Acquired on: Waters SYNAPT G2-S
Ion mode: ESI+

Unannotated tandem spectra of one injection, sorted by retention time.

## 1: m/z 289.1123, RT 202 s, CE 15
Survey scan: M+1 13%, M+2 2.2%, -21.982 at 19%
101.046:11 102.052:24 123.043:11 129.091:12 131.047:14 143.018:15 145.103:35 147.969:12 157.099:13 163.125:11 168.068:12 171.998:11 173.058:11 176.962:20 183.899:34 187.996:22 201.099:36 202.117:11 204.085:12 218.095:14 222.812:15 222.921:11 229.091:17 229.873:23 230.196:16 234.788:13 237.916:15 247.101:22 254.254:11 255.079:21 265.828:16 273.074:17 281.878:12 282.218:11 285.909:16 289.113:100

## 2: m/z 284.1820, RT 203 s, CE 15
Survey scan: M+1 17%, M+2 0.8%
118.065:45 130.063:57 131.065:32 132.903:35 133.054:42 143.058:25 147.063:45 147.069:24 147.082:27 153.018:24 155.057:28 157.103:24 170.030:23 171.999:28 174.052:27 174.899:25 177.994:38 180.976:23 181.047:24 183.985:23 184.990:24 196.968:28 199.074:29 200.072:24 202.133:33 207.025:42 208.859:27 208.985:24 211.079:30 215.124:100 216.102:35 230.217:42 236.096:26 238.157:27 246.986:24 251.900:30

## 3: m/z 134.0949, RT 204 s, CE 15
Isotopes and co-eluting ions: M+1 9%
103.054:85 118.067:54 118.073:100 134.097:69

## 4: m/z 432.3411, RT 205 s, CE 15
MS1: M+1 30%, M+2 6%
105.070:96 117.068:61 120.079:35 141.064:29 144.985:29 160.109:39 160.121:29 177.002:36 185.096:36 188.069:32 193.055:29 200.014:44 200.978:33 217.024:36 235.079:36 237.040:47 239.122:48 253.139:42 254.153:45 257.080:34 257.088:30 258.089:40 259.095:51 259.118:39 264.971:38 289.096:36 300.821:34 313.801:30 319.024:29 389.121:67 398.314:35 414.454:36 416.033:53 417.112:62 417.215:38 432.338:100

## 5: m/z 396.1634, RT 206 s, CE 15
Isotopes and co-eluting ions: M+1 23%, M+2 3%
101.022:10 105.068:8 107.085:22 113.022:13 121.077:8 125.095:100 137.104:7 137.131:10 138.056:7 141.016:13 142.846:11 144.874:7 146.058:14 147.066:32 155.035:7 161.957:9 162.807:7 193.923:7 203.108:86 203.805:11 204.108:24 220.137:11 223.131:9 239.936:7 249.274:9 266.106:9 269.195:7 285.177:11 332.277:11 335.836:8 350.812:7 357.842:7 367.977:8 379.137:12 379.785:11 385.373:12

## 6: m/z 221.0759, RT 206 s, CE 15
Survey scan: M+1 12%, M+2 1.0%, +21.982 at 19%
102.886:91 105.069:100 106.029:28 106.047:35 107.084:65 107.966:36 108.002:46 121.019:35 122.974:48 129.065:28 129.977:41 132.043:44 132.078:35 132.995:37 134.972:44 140.003:28 140.066:26 140.921:67 148.174:37 151.919:42 154.076:41 160.985:30 171.009:78 178.978:26 181.063:26 183.036:54 210.010:28 213.117:44

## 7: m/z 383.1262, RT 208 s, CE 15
103.053:43 118.972:49 120.971:31 120.995:50 133.100:49 136.984:46 142.077:28 149.061:41 157.982:28 158.054:36 161.054:27 162.982:45 175.110:27 183.999:31 186.964:50 194.055:61 195.064:28 197.047:31 199.020:43 199.113:38 200.089:28 207.097:77 209.114:100 223.024:28 223.103:32 228.006:36 243.085:31 245.075:41 269.126:28 281.955:45 304.792:31 311.147:32 315.118:39 323.036:39 325.062:38 329.370:47

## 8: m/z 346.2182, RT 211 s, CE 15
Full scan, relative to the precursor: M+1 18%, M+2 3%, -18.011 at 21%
101.058:52 107.100:48 108.990:69 128.062:53 139.111:98 141.129:74 143.085:47 145.926:47 156.136:55 162.909:55 169.099:50 173.945:57 176.181:50 181.016:100 187.958:48 188.958:47 196.208:48 196.228:60 199.047:81 223.228:79 232.113:62 241.286:48 262.237:86 276.101:48 289.934:55 309.030:59 309.980:48 311.802:48 313.923:79 315.972:48 327.184:93 328.166:53 328.837:65 330.660:98 335.072:71 339.196:67

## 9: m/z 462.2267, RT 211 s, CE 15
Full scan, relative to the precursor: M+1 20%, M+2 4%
109.075:11 128.953:11 140.067:13 144.102:12 160.074:9 161.058:9 162.056:21 167.074:17 176.998:11 179.033:14 188.216:9 191.065:10 191.106:11 206.002:19 206.097:11 209.083:11 220.898:15 228.130:23 243.048:12 247.039:9 249.108:13 253.118:11 261.057:11 272.061:13 286.195:11 287.328:15 298.711:21 326.742:12 347.703:14 353.213:23 368.666:14 439.702:13 447.224:10 449.408:12 456.343:11 462.228:100

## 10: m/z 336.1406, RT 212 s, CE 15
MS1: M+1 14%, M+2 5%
116.000:31 133.101:31 136.072:39 141.987:43 148.004:47 151.012:47 158.062:77 170.073:35 181.096:57 183.076:37 186.020:53 186.075:80 192.103:59 192.995:100 194.085:80 204.898:41 206.013:96 219.111:37 222.081:53 222.145:33 225.009:43 227.883:37 235.874:35 236.091:55 240.960:69 246.108:57 247.039:39 248.147:57 254.913:39 260.862:43 267.919:57 275.124:41 275.985:47 279.187:37 298.868:37 306.312:82

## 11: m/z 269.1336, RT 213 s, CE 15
106.072:39 109.101:39 110.949:71 110.972:29 111.891:47 115.051:47 117.068:55 126.957:35 128.061:80 135.983:100 138.862:45 142.076:73 143.129:29 147.138:43 155.085:70 156.092:39 160.997:39 161.074:96 168.010:31 169.918:53 173.095:53 173.136:31 181.969:37 182.105:39 184.943:47 187.003:29 187.041:57 189.019:31 191.035:43 195.911:59 199.928:51 210.052:35 214.159:35 225.034:37 237.158:31 253.193:37

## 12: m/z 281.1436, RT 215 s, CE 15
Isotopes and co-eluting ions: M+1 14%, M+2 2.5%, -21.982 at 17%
115.052:100 116.063:49 120.013:46 129.070:75 134.898:40 134.905:81 143.074:58 144.104:67 145.098:61 151.045:58 152.029:75 154.008:39 155.964:42 167.015:46 167.084:40 170.054:46 171.077:51 175.986:46 176.053:37 180.013:77 180.920:49 183.010:51 187.011:51 192.135:39 199.176:42 203.140:56 209.064:37 211.024:47 219.072:37 225.107:42 226.113:75 239.047:63 239.182:46 240.041:44 260.012:51 277.250:60

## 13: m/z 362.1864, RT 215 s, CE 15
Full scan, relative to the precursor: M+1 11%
116.062:31 117.073:56 122.067:44 129.066:64 143.083:24 147.900:26 149.983:33 156.011:29 159.115:46 163.075:52 170.062:39 171.115:24 179.782:52 183.084:24 185.104:34 189.087:24 191.084:28 195.022:23 203.061:32 205.053:50 210.021:100 222.039:28 225.033:61 228.029:23 239.993:40 261.076:28 271.087:24 279.303:38 287.091:32 301.051:50 302.092:27 342.918:28 343.067:30 348.073:35 360.138:24 362.183:25

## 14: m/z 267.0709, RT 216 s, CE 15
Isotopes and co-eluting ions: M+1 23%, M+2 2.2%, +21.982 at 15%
115.053:43 116.058:5 142.063:12 170.058:100 171.060:6

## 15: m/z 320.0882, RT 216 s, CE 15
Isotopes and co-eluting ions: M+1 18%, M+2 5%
102.055:56 130.049:28 130.061:100 131.058:42 131.065:39 131.932:18 132.953:19 136.926:18 141.087:32 144.932:32 147.098:18 154.007:39 162.985:17 175.074:21 182.028:18 183.066:19 184.053:27 189.085:18 200.022:21 202.825:17 203.062:18 204.073:17 210.023:76 218.014:39 220.028:19 221.009:34 221.078:37 225.167:32 228.033:37 229.874:22 234.045:30 237.222:36 277.058:38 285.107:30 290.118:23 320.089:18

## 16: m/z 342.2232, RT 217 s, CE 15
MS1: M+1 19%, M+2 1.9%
105.069:23 107.084:11 108.092:7 109.098:11 113.113:7 119.087:15 121.098:19 123.079:7 129.076:15 130.076:14 135.116:11 135.832:7 142.978:7 144.101:8 145.101:55 158.097:16 159.095:9 163.112:25 170.058:8 170.064:8 171.064:9 173.981:7 187.960:9 193.064:10 201.102:7 216.099:8 225.042:8 259.039:8 271.017:8 309.325:7 310.187:8 310.776:15 330.967:7 335.718:9 337.839:9 342.224:100

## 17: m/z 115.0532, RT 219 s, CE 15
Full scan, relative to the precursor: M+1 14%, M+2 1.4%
105.769:100

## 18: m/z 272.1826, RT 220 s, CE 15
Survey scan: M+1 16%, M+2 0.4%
105.069:43 115.051:100 120.052:34 120.081:49 124.041:42 124.901:35 129.068:45 133.098:58 139.018:51 141.090:33 144.099:70 145.106:33 149.095:42 156.081:54 159.078:66 159.114:43 164.019:37 169.919:63 173.096:33 176.143:34 181.064:36 181.081:48 193.911:54 197.062:34 199.124:70 199.145:60 201.052:49 203.115:69 211.067:33 215.128:34 220.164:87 220.170:58 233.102:67 238.176:41 238.182:38 261.077:58

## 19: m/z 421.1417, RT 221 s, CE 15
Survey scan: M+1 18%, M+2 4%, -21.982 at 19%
137.021:11 141.011:9 152.986:11 153.057:13 155.965:12 159.078:15 159.111:11 159.994:23 177.090:12 183.118:17 202.057:17 202.979:12 203.101:10 207.034:10 224.034:26 231.104:15 232.960:11 244.084:9 247.092:15 249.109:11 254.098:19 261.075:13 270.792:9 287.120:9 287.174:11 288.122:13 291.068:9 295.126:24 296.131:10 315.020:9 323.120:24 348.194:17 353.662:9 403.128:22 403.137:14 421.140:100

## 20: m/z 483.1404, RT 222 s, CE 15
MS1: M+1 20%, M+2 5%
307.111:100 308.114:18

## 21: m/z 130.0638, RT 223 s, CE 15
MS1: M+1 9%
101.037:8 103.055:24 104.056:3 105.069:2 117.923:3 128.048:21 130.064:100

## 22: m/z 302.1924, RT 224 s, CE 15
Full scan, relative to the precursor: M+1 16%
123.079:31 131.049:22 145.061:23 145.077:44 150.968:40 151.996:31 152.070:30 153.054:39 154.106:25 154.934:28 158.992:53 159.100:31 161.095:78 162.091:30 170.969:22 172.860:22 172.917:36 180.101:100 187.003:35 188.081:50 200.062:20 201.026:27 202.122:20 203.106:30 204.862:30 206.004:35 208.805:32 210.877:23 213.060:25 218.061:36 220.235:28 221.986:33 261.078:24 277.289:82 286.019:26 302.194:70

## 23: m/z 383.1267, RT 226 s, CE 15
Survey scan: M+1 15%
137.975:7 149.100:10 150.087:11 164.962:5 177.059:10 188.969:8 194.172:7 199.015:5 207.097:100 209.101:7 209.114:22 211.129:8 211.136:15 215.001:5 235.220:6 237.227:7 253.098:6 260.915:8 269.741:7 270.106:5 280.857:5 290.790:7 307.114:6 319.923:5 321.104:5 326.958:5 337.039:5 347.023:5 348.288:7 349.995:16 352.864:5 352.976:6 369.170:6 369.350:8 372.124:6 383.126:50

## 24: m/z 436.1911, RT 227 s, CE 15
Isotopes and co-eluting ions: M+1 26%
115.053:5 123.044:10 126.970:7 133.062:6 133.066:7 138.089:6 147.043:17 152.105:4 152.112:6 153.108:5 161.057:7 171.043:7 189.053:71 190.056:9 203.080:7 235.144:4 259.089:7 260.127:18 261.069:6 261.127:5 262.145:5 274.140:100 275.142:35 408.004:5 433.105:8

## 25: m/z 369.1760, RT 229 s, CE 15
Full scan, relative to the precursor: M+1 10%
100.050:21 107.083:11 119.084:15 121.025:13 122.026:26 123.042:11 131.049:16 136.111:47 137.040:15 148.993:24 154.978:32 157.009:16 169.978:19 173.027:15 178.007:25 179.984:17 193.046:15 193.113:13 193.120:100 194.122:26 195.064:13 203.104:15 205.142:13 207.032:11 217.011:19 217.031:47 218.035:16 230.766:15 243.015:11 247.121:20 265.115:15 270.179:29 285.003:24 331.927:19 334.171:24 352.149:14

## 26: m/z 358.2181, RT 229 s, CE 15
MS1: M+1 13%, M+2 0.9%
113.961:30 118.060:36 118.924:35 131.046:47 132.048:35 143.018:54 144.082:44 145.030:54 145.098:43 149.069:31 155.017:43 161.060:32 165.017:35 166.061:41 171.114:29 171.996:60 176.050:26 181.100:39 200.041:46 201.038:54 203.085:48 216.063:44 218.046:71 223.998:29 229.043:27 230.916:40 244.020:49 245.031:45 245.082:54 257.049:26 262.037:100 269.117:34 299.057:49 313.072:31 333.060:29 342.919:32

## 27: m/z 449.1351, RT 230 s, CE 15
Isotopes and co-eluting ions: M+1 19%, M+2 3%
153.018:9 189.052:9 199.023:9 241.173:6 267.846:5 273.071:23 273.107:100 274.105:17 274.135:7 274.143:8 275.158:4 307.734:5 334.809:8 340.203:6 373.146:5 403.269:5 425.878:4 449.136:85

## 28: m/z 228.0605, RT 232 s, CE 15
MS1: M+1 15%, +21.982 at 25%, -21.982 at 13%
110.061:52 130.061:48 139.056:48 141.063:45 146.923:84 147.011:65 148.919:61 152.902:61 153.068:65 159.082:48 163.060:77 165.065:84 165.071:68 168.066:94 170.095:77 174.125:52 184.085:74 189.067:100 203.071:52 216.979:77 225.848:55

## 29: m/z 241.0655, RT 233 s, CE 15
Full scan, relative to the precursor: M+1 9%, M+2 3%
103.054:16 103.116:8 104.058:9 110.904:6 115.050:11 116.048:53 117.054:8 118.064:9 119.067:6 120.052:8 128.062:11 130.062:7 132.902:15 134.095:15 134.171:6 144.995:9 145.072:12 145.077:13 149.908:12 152.984:18 153.063:7 170.058:12 170.067:35 171.072:8 172.085:12 172.090:19 173.090:8 177.111:21 196.029:6 198.064:100 199.000:13 199.066:9 203.944:8 209.892:14 216.075:9 235.056:9

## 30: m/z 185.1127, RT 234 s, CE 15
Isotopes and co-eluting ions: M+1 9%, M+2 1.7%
100.959:22 102.885:22 110.925:27 113.998:33 116.037:49 116.117:24 118.838:42 126.123:35 128.062:27 130.072:37 131.975:28 140.116:24 141.177:30 142.020:22 143.084:24 144.892:31 154.035:28 154.997:33 158.199:30 159.091:34 162.916:48 164.010:46 165.920:100 176.148:21

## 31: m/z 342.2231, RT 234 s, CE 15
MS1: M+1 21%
107.083:21 109.100:22 113.101:21 115.054:34 121.098:31 133.901:23 137.130:39 139.111:24 144.099:39 145.098:48 146.903:39 150.090:23 153.067:35 154.077:30 155.116:26 157.099:19 170.107:43 172.114:32 180.101:39 189.067:48 197.041:18 214.996:19 220.122:22 227.065:34 227.946:18 231.746:31 241.024:19 244.021:26 249.108:30 256.885:36 257.154:23 276.984:26 292.335:29 320.892:58 327.158:30 342.219:100

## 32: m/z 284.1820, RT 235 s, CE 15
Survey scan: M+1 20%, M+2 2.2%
105.033:62 108.993:46 116.962:35 123.081:58 124.007:33 129.071:58 130.063:49 131.079:26 137.058:35 138.982:30 145.061:29 145.104:32 149.908:26 161.020:28 166.080:40 167.929:54 169.062:31 170.997:37 173.983:38 176.979:39 183.114:40 188.218:36 194.031:29 201.057:61 202.239:54 203.036:26 208.954:26 209.870:100 224.148:39 227.095:32 227.880:32 236.117:28 236.149:28 261.149:31 265.161:29 281.094:54

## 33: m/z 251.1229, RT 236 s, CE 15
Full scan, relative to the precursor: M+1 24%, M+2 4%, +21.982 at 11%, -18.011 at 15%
112.018:19 117.069:15 121.062:23 122.068:15 123.079:22 125.976:24 131.049:17 132.903:44 141.065:15 143.057:28 146.023:15 149.002:19 149.055:15 149.095:21 149.904:100 149.910:16 150.907:16 151.005:38 151.919:19 156.900:15 158.107:14 165.052:24 168.914:20 169.072:16 181.967:16 185.925:32 188.046:22 191.940:15 206.098:31

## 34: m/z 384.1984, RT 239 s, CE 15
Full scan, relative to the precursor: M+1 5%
111.010:7 116.133:21 118.058:7 125.976:15 131.087:8 136.114:12 153.050:7 176.003:10 182.027:8 186.790:8 194.092:9 198.802:15 203.137:13 214.996:8 221.046:6 221.056:8 223.028:7 223.062:8 239.030:10 241.069:6 244.861:8 245.063:11 263.140:9 285.969:9 286.082:12 298.169:10 299.800:18 302.991:6 323.058:10 323.093:7 341.838:11 347.079:7 349.301:8 356.152:7 363.852:11 384.200:100

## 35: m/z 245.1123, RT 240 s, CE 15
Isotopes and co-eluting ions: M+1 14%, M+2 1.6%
109.058:61 115.053:71 116.034:90 120.020:52 120.971:57 128.057:75 128.065:68 147.041:65 147.906:61 152.998:100 156.094:65 164.000:58 166.010:94 171.063:91 177.227:65 181.987:61 185.094:52 187.065:74 188.931:52 203.085:64 216.087:74 219.104:94

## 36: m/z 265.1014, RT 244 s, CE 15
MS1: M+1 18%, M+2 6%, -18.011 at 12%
103.052:72 104.989:51 107.046:47 115.996:91 117.036:54 118.920:44 130.049:49 130.912:53 131.048:40 131.082:36 132.025:68 132.905:35 136.060:67 136.081:35 143.013:40 143.025:40 148.109:33 148.922:35 149.905:33 151.918:72 153.071:39 156.891:96 161.021:54 165.023:33 166.931:74 171.078:49 173.131:75 178.928:44 181.102:45 184.884:37 186.038:39 189.086:49 189.091:34 196.915:39 224.878:35 265.102:100

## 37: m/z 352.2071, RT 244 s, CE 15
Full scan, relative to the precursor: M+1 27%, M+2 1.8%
103.053:29 110.079:12 112.109:14 116.057:11 130.065:100 132.078:15 136.074:14 138.084:9 145.063:34 148.856:10 151.074:13 156.077:15 161.002:12 175.109:28 179.106:9 190.947:13 208.056:19 219.152:22 221.057:31 236.116:18 239.093:16 249.121:9 249.986:16 253.070:21 253.832:12 256.946:11 256.995:9 262.000:22 287.070:13 290.026:18 291.129:18 293.043:15 295.815:18 312.096:11 313.951:15 331.118:11

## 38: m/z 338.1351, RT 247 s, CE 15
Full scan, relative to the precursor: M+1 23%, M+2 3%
109.980:95 119.015:44 121.979:35 125.007:40 142.076:44 143.085:51 150.913:55 155.117:88 163.952:35 165.065:35 167.920:35 178.033:65 189.070:74 191.779:42 195.009:60 196.038:35 203.069:42 207.078:35 208.054:47 209.113:65 210.048:37 213.873:60 217.052:41 220.017:35 229.083:51 241.087:37 257.081:58 260.986:44 267.115:72 268.092:40 270.735:100 276.139:37 277.001:37 280.132:42 300.161:53 331.906:65

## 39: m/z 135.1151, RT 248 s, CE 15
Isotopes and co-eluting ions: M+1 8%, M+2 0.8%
107.048:100

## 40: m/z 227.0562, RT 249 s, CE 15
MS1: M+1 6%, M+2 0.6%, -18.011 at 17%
105.069:100 107.084:84 129.072:43 130.909:46 132.903:46 149.911:65 151.040:78 157.981:38 169.011:70 180.079:43 183.090:49 185.131:46 211.035:62 212.085:57
